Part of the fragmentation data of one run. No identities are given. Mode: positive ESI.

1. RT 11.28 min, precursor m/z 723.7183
mz,intensity
305.082,11
322.105,5
323.104,10
619.317,24
620.330,10
687.355,18
688.353,11
705.357,100
706.350,40
707.331,12

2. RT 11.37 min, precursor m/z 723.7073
mz,intensity
305.091,10
323.123,7
619.359,21
620.330,7
687.404,23
688.343,8
705.418,100
706.352,46
707.344,13

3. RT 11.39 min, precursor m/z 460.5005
mz,intensity
372.176,8
424.238,11
441.248,4
442.244,100
443.248,41
444.243,7

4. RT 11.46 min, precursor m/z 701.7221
mz,intensity
301.087,17
401.314,36
579.292,24
629.348,16
647.386,25
653.305,28
665.354,38
666.333,25
683.339,100
684.384,27

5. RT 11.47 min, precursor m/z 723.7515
mz,intensity
305.042,5
322.023,7
619.420,15
620.345,5
687.289,15
687.482,6
688.300,8
705.365,100
706.378,52
707.385,10

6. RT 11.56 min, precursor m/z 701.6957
mz,intensity
401.346,43
561.312,30
579.275,32
629.361,25
647.339,32
648.406,25
653.298,37
665.388,52
683.344,100
684.373,35

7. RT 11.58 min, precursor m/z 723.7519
mz,intensity
305.159,10
323.091,8
619.362,18
620.307,7
687.379,18
688.366,8
703.420,5
705.386,100
706.357,51
707.342,10

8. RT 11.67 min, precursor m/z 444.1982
mz,intensity
200.068,8
216.037,9
229.175,21
253.143,5
282.132,7
356.191,8
374.198,7
416.249,6
426.267,100
427.251,32

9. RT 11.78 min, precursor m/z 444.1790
mz,intensity
172.135,10
229.107,24
385.362,12
386.161,9
400.322,9
424.208,74
425.231,53
426.249,100
427.289,49
428.974,9

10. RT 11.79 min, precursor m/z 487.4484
mz,intensity
409.977,32
427.254,80
428.164,40
442.231,100
443.237,27
448.055,52
467.940,37
468.278,33
469.324,96
470.115,26

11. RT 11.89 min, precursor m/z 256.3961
mz,intensity
103.133,30
109.088,17
130.111,41
135.178,23
144.099,100
158.117,38
172.171,26
177.027,16
200.252,22
214.242,32

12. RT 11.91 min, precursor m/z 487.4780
mz,intensity
305.123,7
424.273,8
425.274,6
441.231,6
442.238,100
443.218,35
468.195,10
469.329,19
470.217,22
471.221,13

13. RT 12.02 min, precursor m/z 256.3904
mz,intensity
100.089,13
144.118,12
149.150,13
163.166,20
171.193,18
172.155,14
199.156,23
213.188,13
219.236,60
237.241,100

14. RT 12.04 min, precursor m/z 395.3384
mz,intensity
251.122,16
269.149,33
293.181,31
307.263,16
311.208,100
312.184,14
325.233,13
376.254,13
377.274,82
378.298,27

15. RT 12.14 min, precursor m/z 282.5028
mz,intensity
121.117,8
135.144,10
149.141,15
151.131,8
163.161,17
191.146,10
247.225,100
248.192,30
265.238,92
266.225,16

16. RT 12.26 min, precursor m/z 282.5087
mz,intensity
121.125,7
135.144,6
142.181,7
149.109,29
163.190,8
177.198,10
191.172,13
193.100,7
247.243,100
265.246,96

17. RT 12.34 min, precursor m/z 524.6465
mz,intensity
313.293,92
314.292,15
331.144,8
358.195,6
359.213,100
359.702,28
360.191,54
360.708,16
361.185,10
479.207,10

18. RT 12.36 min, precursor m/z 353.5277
mz,intensity
109.147,15
125.168,20
154.959,21
201.031,19
227.178,19
261.085,26
295.023,59
311.210,36
324.272,100
334.046,52

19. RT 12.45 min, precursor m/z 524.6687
mz,intensity
313.273,91
327.188,11
331.221,13
357.711,11
359.211,100
359.699,30
360.217,44
360.716,13
479.318,25
508.371,11

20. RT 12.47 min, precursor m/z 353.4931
mz,intensity
101.138,16
154.178,16
211.993,25
231.233,14
237.939,15
240.076,18
331.656,13
334.118,100
336.070,18
336.243,12

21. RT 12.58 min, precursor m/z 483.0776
mz,intensity
200.186,34
228.221,23
255.201,29
256.257,24
283.202,39
311.320,100
355.189,26
357.244,33
409.044,23
463.191,19

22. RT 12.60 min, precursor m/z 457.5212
mz,intensity
188.051,30
314.336,52
315.317,25
397.293,74
413.120,28
421.278,36
438.156,31
438.348,28
439.289,83
455.548,100

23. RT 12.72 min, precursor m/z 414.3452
mz,intensity
273.017,7
301.087,5
369.223,4
377.318,5
378.392,9
394.328,5
395.309,19
396.421,100
397.433,26

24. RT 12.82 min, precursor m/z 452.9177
mz,intensity
309.150,35
312.380,90
313.373,19
325.142,21
411.213,58
413.246,100
431.873,19
432.281,17
432.924,14
433.238,20

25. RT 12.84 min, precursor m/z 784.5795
mz,intensity
765.407,16
766.471,38
767.486,24
778.073,19
778.424,22
779.534,100
780.558,23
781.425,31
782.456,74
782.943,40

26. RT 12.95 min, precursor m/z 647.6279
mz,intensity
347.163,43
385.209,42
441.223,100
442.291,37
591.361,80
592.425,31
628.255,17
629.357,35
630.211,22
639.286,19

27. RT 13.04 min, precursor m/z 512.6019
mz,intensity
228.281,16
229.288,5
230.264,5
256.312,93
257.249,22
283.268,100
284.264,29
493.292,7
494.375,16
495.268,5

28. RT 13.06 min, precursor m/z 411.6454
mz,intensity
173.108,8
190.030,6
191.059,22
215.091,5
231.077,7
267.233,6
269.144,7
283.152,5
393.287,100
394.297,26

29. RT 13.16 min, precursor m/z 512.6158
mz,intensity
228.158,17
256.272,100
257.263,27
283.275,88
284.291,38
311.303,25
469.332,10
470.303,13
494.343,16
495.327,18

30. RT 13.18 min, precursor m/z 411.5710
mz,intensity
190.053,28
191.111,16
267.149,16
283.146,33
284.202,23
340.324,18
350.258,11
392.289,20
393.291,100
394.282,48

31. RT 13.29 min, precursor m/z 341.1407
mz,intensity
109.075,34
111.140,17
117.093,16
123.096,56
150.997,19
184.202,25
197.169,15
267.091,33
285.235,100
322.240,37

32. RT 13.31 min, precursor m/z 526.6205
mz,intensity
255.258,11
256.257,13
270.263,100
271.279,20
283.254,87
284.250,21
297.293,8
327.195,9
439.331,14
510.319,9

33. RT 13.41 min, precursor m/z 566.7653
mz,intensity
341.334,77
342.314,17
359.222,5
387.288,100
387.753,44
388.217,45
388.716,14
389.231,9
415.191,7
507.248,7

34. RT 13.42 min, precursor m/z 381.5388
mz,intensity
155.150,21
204.022,21
239.240,24
253.182,35
254.037,32
293.225,36
294.196,63
361.069,26
375.281,80
377.261,100

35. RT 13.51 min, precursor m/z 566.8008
mz,intensity
341.289,72
342.345,23
359.156,5
387.248,100
387.739,41
388.251,47
388.743,19
389.248,6
415.158,6
507.323,7

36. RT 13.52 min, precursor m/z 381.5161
mz,intensity
294.210,36
322.340,91
326.148,29
336.055,81
338.272,83
341.052,42
363.365,41
365.093,54
371.807,100
379.241,38

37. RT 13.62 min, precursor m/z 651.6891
mz,intensity
305.339,5
333.309,15
351.327,100
352.302,26
369.294,29
370.317,9
377.313,13
613.313,14
633.482,57
634.452,20

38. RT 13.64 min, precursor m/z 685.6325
mz,intensity
506.353,85
506.804,44
507.308,38
640.299,62
649.220,26
666.550,64
667.086,32
667.476,100
668.291,36
668.536,41

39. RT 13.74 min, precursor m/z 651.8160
mz,intensity
351.274,76
352.315,22
359.268,16
369.291,24
377.321,100
378.309,18
395.267,30
633.381,64
633.563,19
634.472,26

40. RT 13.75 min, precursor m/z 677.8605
mz,intensity
331.304,9
359.265,9
377.297,100
378.300,31
379.337,6
395.274,24
396.346,7
659.369,28
659.584,7
660.481,22

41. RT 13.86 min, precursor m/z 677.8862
mz,intensity
359.291,19
377.301,100
378.309,32
379.308,7
395.296,34
396.189,8
659.481,43
660.502,18
661.440,9
676.309,17

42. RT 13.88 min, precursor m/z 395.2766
mz,intensity
241.123,15
251.106,16
268.148,74
269.182,35
293.231,18
311.194,78
325.238,22
375.321,19
377.281,100
378.299,15

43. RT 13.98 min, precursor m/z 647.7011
mz,intensity
235.021,10
291.057,7
329.141,13
347.170,16
385.202,32
386.169,9
441.273,100
442.262,26
591.308,42
592.320,20

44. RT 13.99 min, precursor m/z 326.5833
mz,intensity
139.054,6
184.196,21
193.022,5
233.834,4
248.210,5
250.115,4
267.085,8
283.149,8
284.251,100
307.022,7

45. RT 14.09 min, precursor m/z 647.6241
mz,intensity
235.047,10
329.153,13
347.170,10
385.185,27
441.251,100
442.303,25
527.341,18
535.292,9
591.358,49
592.291,13

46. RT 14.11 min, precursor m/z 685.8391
mz,intensity
196.052,25
564.491,23
611.278,22
640.260,100
641.348,59
642.324,49
659.171,31
666.584,24
668.654,25
684.324,57

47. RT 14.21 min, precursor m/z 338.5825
mz,intensity
135.179,11
149.126,14
163.168,11
177.204,13
191.164,8
226.170,9
303.274,100
304.302,16
321.276,87
322.262,16

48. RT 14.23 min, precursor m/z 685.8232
mz,intensity
515.421,13
557.267,15
625.328,11
639.289,19
640.286,100
641.304,39
666.780,12
667.396,16
668.396,25
683.395,24

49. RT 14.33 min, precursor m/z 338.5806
mz,intensity
111.105,9
135.131,14
149.150,11
163.185,7
205.183,10
240.235,8
303.292,92
304.275,18
321.298,100
322.237,25

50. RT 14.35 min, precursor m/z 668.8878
mz,intensity
283.275,43
291.260,34
311.298,100
357.257,32
371.358,60
473.345,55
491.215,42
543.265,28
649.383,44
651.462,47

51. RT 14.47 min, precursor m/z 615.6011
mz,intensity
195.091,21
335.187,95
336.232,28
358.976,11
364.328,14
415.231,13
557.414,100
558.370,24
559.424,8
597.141,8

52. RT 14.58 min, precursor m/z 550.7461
mz,intensity
227.192,27
296.319,11
298.332,100
299.332,18
313.262,12
463.440,11
505.189,29
533.379,14
534.452,21
535.382,41

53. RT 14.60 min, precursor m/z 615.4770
mz,intensity
335.192,20
364.277,17
415.164,24
417.324,19
551.376,16
581.349,15
583.244,38
584.279,22
598.249,18
613.299,100

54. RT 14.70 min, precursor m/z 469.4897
mz,intensity
270.222,100
283.191,44
284.149,37
360.959,35
425.272,60
427.335,64
428.084,57
438.176,62
447.661,54
450.457,58

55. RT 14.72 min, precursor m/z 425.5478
mz,intensity
235.215,44
244.292,45
257.246,35
300.299,35
311.022,47
357.101,54
379.350,60
402.311,42
407.271,100
407.722,68

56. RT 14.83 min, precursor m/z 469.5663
mz,intensity
283.141,100
365.209,38
368.297,60
425.221,39
450.425,33
451.055,44
451.356,70
452.250,55
453.297,53
467.429,82

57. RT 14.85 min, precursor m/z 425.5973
mz,intensity
239.109,14
244.253,58
363.271,14
379.242,17
384.196,16
406.367,13
407.210,100
407.975,17
408.297,19
409.316,20

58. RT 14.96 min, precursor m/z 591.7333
mz,intensity
309.291,100
310.246,75
335.191,50
341.248,38
531.336,50
546.086,37
572.445,54
573.130,64
574.488,52
589.709,48

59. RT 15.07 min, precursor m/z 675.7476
mz,intensity
286.092,14
389.154,100
390.135,36
419.168,74
420.131,24
541.381,65
542.350,16
563.222,16
657.461,27
658.232,14

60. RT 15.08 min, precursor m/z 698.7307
mz,intensity
385.251,68
386.326,14
501.330,100
502.323,35
503.299,11
519.292,70
520.288,16
533.269,9
653.343,46
654.274,29

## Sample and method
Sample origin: Fungi
Instrument: amaZon X
Preparation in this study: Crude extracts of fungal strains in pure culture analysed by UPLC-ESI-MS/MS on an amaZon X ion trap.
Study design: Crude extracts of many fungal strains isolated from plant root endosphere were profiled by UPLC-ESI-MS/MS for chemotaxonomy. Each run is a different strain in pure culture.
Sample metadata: material: crude extract of pure fungal culture; method: UPLC-ESI-MS/MS, amaZon X; setting: root endosphere isolate
Title: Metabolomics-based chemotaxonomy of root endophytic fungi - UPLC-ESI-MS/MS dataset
